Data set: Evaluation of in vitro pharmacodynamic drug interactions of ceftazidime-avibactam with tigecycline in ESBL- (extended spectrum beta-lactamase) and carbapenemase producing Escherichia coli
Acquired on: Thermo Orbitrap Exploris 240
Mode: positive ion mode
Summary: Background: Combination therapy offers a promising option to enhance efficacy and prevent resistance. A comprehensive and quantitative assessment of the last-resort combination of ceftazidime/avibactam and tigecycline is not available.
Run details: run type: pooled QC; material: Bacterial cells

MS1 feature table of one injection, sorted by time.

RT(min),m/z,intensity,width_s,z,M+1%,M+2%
8.54,219.071,9.2e5,7,1,8,-
8.55,276.155,3.6e6,7,1,12,-
8.55,150.058,2.9e6,12,-,-,-
8.55,403.175,1.3e6,8,1,15,-
8.55,173.128,8.8e5,7,1,8,-
8.55,400.208,5.1e5,7,1,19,-
8.57,201.123,1.1e6,11,1,13,-
8.57,351.166,7.6e5,7,1,19,-
8.57,364.198,5.0e5,8,1,21,-
8.60,120.081,9.4e5,16,-,-,-
8.62,86.096,4.7e6,13,1,6,-
8.62,72.081,4.3e6,15,-,-,-
8.62,133.105,7.1e5,34,-,-,-
8.62,167.089,5.2e5,33,-,-,-
8.63,289.090,9.8e5,11,1,13,-
8.63,317.182,6.3e5,8,1,21,-
8.65,317.110,9.9e5,6,1,17,-
8.65,458.333,6.3e5,11,-,-,-
8.65,436.180,5.2e5,7,1,19,-
8.66,209.089,7.5e5,6,-,-,-
8.68,70.065,5.2e6,26,1,5,-
8.68,610.318,5.0e5,16,1,31,-
8.69,277.118,5.2e5,6,-,-,-
8.71,401.287,4.0e6,10,1,18,2
8.71,251.150,1.2e6,32,-,-,-
8.72,166.086,4.4e6,10,-,-,-
8.72,150.058,3.4e6,13,-,-,-
8.72,120.081,1.1e6,20,-,-,-
8.74,298.119,5.3e5,11,-,-,-
8.76,237.090,4.6e6,9,1,8,5
8.76,445.229,7.0e5,18,1,23,-
8.76,447.245,6.1e5,6,1,27,-
8.76,371.086,6.1e5,13,1,20,46
8.76,459.256,5.6e5,15,1,21,-
8.77,364.161,1.2e6,10,1,19,-
8.77,133.032,7.1e5,41,-,-,-
8.77,227.655,5.4e5,21,-,-,-
8.79,72.081,4.7e6,10,1,5,-
8.79,90.055,4.3e6,4,-,-,-
8.79,270.158,1.4e6,14,-,-,-
8.80,276.137,1.3e6,12,1,14,-
8.80,269.152,6.9e5,9,-,-,-
8.80,391.237,6.2e5,9,1,25,-
8.82,332.181,1.6e6,6,1,12,-
8.82,260.160,1.1e6,13,1,14,-
8.82,86.060,6.3e5,8,-,-,-
8.82,346.197,5.9e5,9,1,23,-
8.83,366.163,2.3e6,5,1,18,-
8.83,268.127,1.5e6,6,1,10,-
8.83,282.142,1.4e6,7,1,12,-
8.83,145.097,7.5e5,7,-,-,-
8.83,226.155,7.4e5,54,1,19,-
8.83,241.116,6.2e5,7,-,-,-
8.83,424.208,5.8e5,6,-,-,-
8.85,150.058,3.3e6,13,-,-,-
8.85,269.111,1.3e6,7,-,-,-
8.85,216.134,1.1e6,8,1,11,-
8.86,415.162,3.1e6,8,1,19,4
8.86,388.195,1.6e6,10,1,24,-
8.86,393.180,1.5e6,11,1,18,-
8.86,285.167,1.3e6,7,-,-,-
8.86,580.269,7.9e5,8,1,24,-
8.88,414.198,1.8e6,20,1,27,-
8.88,245.138,7.7e5,7,-,-,-
8.88,558.287,5.2e5,11,-,-,-
8.89,104.070,2.5e6,3,-,-,-
8.89,249.082,5.5e5,16,-,-,-
8.91,339.165,1.4e6,14,1,16,-
8.91,159.113,1.1e6,14,-,-,-
8.91,281.113,8.0e5,10,-,-,-
8.91,203.139,5.6e5,36,-,-,-
8.93,70.065,4.9e6,13,-,-,-
8.93,272.160,7.1e5,7,-,-,-
8.93,289.187,7.1e5,20,-,-,-
8.93,317.182,6.6e5,9,-,-,-
8.93,541.345,6.0e5,9,-,-,-
8.93,509.219,5.5e5,5,-,-,-
8.94,122.099,1.1e6,4,-,-,-
8.94,74.060,8.5e5,3,-,-,-
8.96,354.163,1.6e6,6,-,-,-
8.96,122.061,1.3e6,4,-,-,-
8.96,122.116,7.6e5,11,-,-,-
8.96,489.290,7.5e5,17,-,-,-
8.96,94.062,7.5e5,10,-,-,-
8.96,359.279,7.5e5,11,-,-,-
8.96,87.044,6.1e5,3,-,-,-
8.96,490.258,5.5e5,16,-,-,-
8.97,559.380,3.2e6,8,1,33,-
8.97,250.144,1.6e6,12,-,-,-
8.97,581.362,8.8e5,10,1,34,-
8.97,273.123,8.0e5,6,-,-,-
8.97,225.126,6.7e5,14,-,-,-
8.99,251.141,5.3e6,13,1,13,-
8.99,348.176,1.2e6,12,-,-,-
8.99,275.100,8.4e5,7,-,-,-
8.99,239.100,5.9e5,4,-,-,-
9.00,488.286,3.5e6,13,-,-,-
9.00,373.280,2.0e6,20,1,25,-
9.00,717.522,1.9e6,10,1,48,-
9.00,228.419,8.3e5,11,-,-,-
9.00,410.192,7.4e5,12,-,-,-
9.00,403.229,6.2e5,10,-,-,-
9.00,105.067,6.0e5,12,-,-,-
9.02,87.044,1.4e6,10,-,-,-
9.02,519.229,9.8e5,5,-,-,-
9.02,261.090,5.8e5,11,-,-,-
9.02,370.158,5.8e5,12,-,-,-
9.02,104.085,5.5e5,8,-,-,-
9.02,291.097,5.2e5,10,-,-,-
9.03,74.060,5.3e6,5,-,-,-
9.03,122.087,2.5e6,9,-,-,-
9.03,465.206,1.5e6,12,-,-,-
9.03,443.224,1.3e6,10,-,-,-
9.03,393.249,1.2e6,10,-,-,-
9.03,296.066,9.9e5,6,-,-,-
9.03,541.211,7.4e5,6,-,-,-
9.03,84.079,6.0e5,14,-,-,-
9.03,69.033,5.3e5,8,-,-,-
9.05,105.074,5.4e6,11,1,15,-
9.05,521.281,2.4e6,5,-,-,-
9.05,360.262,1.8e6,11,-,-,-
9.05,299.100,1.6e6,5,-,-,-
9.05,334.139,1.2e6,6,-,-,-
9.05,511.237,1.2e6,6,-,-,-
9.05,397.221,1.2e6,17,-,-,-
9.05,305.108,1.2e6,13,-,-,-
9.05,565.245,1.1e6,4,-,-,-
9.05,246.144,6.3e5,21,-,-,-
9.05,86.095,4.9e5,12,-,-,-
9.06,253.118,3.9e6,7,1,16,-
9.06,489.255,2.4e6,6,-,-,-
9.06,543.263,1.9e6,5,-,-,-
9.06,641.383,1.4e6,6,-,-,-
9.06,228.416,1.4e6,10,-,-,-
9.06,575.302,1.2e6,6,-,-,-
9.06,673.423,1.1e6,9,-,-,-
9.06,104.073,1.1e6,9,-,-,-
9.06,330.105,6.7e5,8,-,-,-
9.06,148.060,5.9e5,14,-,-,-
9.06,505.232,5.4e5,12,-,-,-
9.06,122.288,5.4e5,7,-,-,-
9.08,122.085,4.6e6,12,-,-,-
9.08,122.086,3.7e6,9,-,-,-
9.08,336.191,1.6e6,7,-,-,-
9.08,386.192,9.2e5,8,-,-,-
9.08,442.229,8.2e5,6,-,-,-
9.08,477.255,5.6e5,7,-,-,-
9.10,344.181,5.0e6,6,1,20,-
9.10,249.125,7.2e5,12,-,-,-
9.10,596.303,6.7e5,9,-,-,-
9.10,84.044,6.6e5,9,-,-,-
9.11,362.192,5.6e6,18,1,18,-
9.11,384.174,3.2e6,8,1,18,-
9.11,244.129,2.0e6,6,-,-,-
9.11,308.124,1.7e6,10,1,26,-
9.11,421.255,1.5e6,7,-,-,-
9.11,164.029,1.3e6,8,-,-,-
9.11,531.276,8.6e5,6,-,-,-
9.11,556.272,7.5e5,13,-,-,-
9.11,353.121,7.2e5,12,-,-,-
9.11,148.077,6.9e5,19,-,-,-
9.11,712.361,5.9e5,6,-,-,-
9.13,473.235,1.2e6,7,1,27,-
9.13,239.100,1.0e6,5,-,-,-
9.13,578.254,7.5e5,7,-,-,-
9.13,70.064,5.5e5,12,-,-,-
9.14,381.174,2.0e6,11,1,15,-
9.14,323.132,1.6e6,7,-,-,-
9.14,414.198,1.3e6,10,-,-,-
9.14,148.097,7.0e5,19,-,-,-
9.16,301.150,2.4e6,9,-,-,-
9.16,495.216,2.3e6,7,-,-,-
9.16,217.129,1.7e6,12,-,-,-
9.16,332.331,1.6e6,147,-,-,-
9.16,283.139,9.1e5,11,-,-,-
9.16,476.243,7.7e5,10,-,-,-
9.16,328.147,6.6e5,17,-,-,-
9.16,184.071,5.7e5,7,-,-,-
9.17,424.207,1.9e6,6,1,25,-
9.17,359.192,1.3e6,12,1,17,-
9.17,760.358,7.7e5,12,1,36,-
9.17,436.180,6.3e5,13,-,-,-
9.17,98.060,5.0e5,16,-,-,-
9.19,132.065,5.6e6,6,-,-,-
9.19,134.081,2.2e6,16,-,-,-
9.19,86.060,1.1e6,19,-,-,-
9.20,521.281,2.1e6,5,1,19,-
9.20,368.229,2.0e6,11,1,17,-
9.20,543.263,1.9e6,5,-,-,-
9.20,306.165,9.1e5,8,-,-,-
9.20,262.141,6.5e5,5,-,-,-
9.20,565.245,6.3e5,5,-,-,-
9.20,738.377,4.9e5,8,-,-,-
9.22,86.096,4.2e6,30,1,8,-
9.22,367.158,3.2e6,12,1,22,-
9.22,215.139,2.5e6,149,-,-,-
9.22,237.090,7.6e5,7,-,-,-
9.22,148.060,5.8e5,5,-,-,-
9.24,74.060,4.9e6,8,-,-,-
9.24,118.086,4.7e6,12,-,-,-
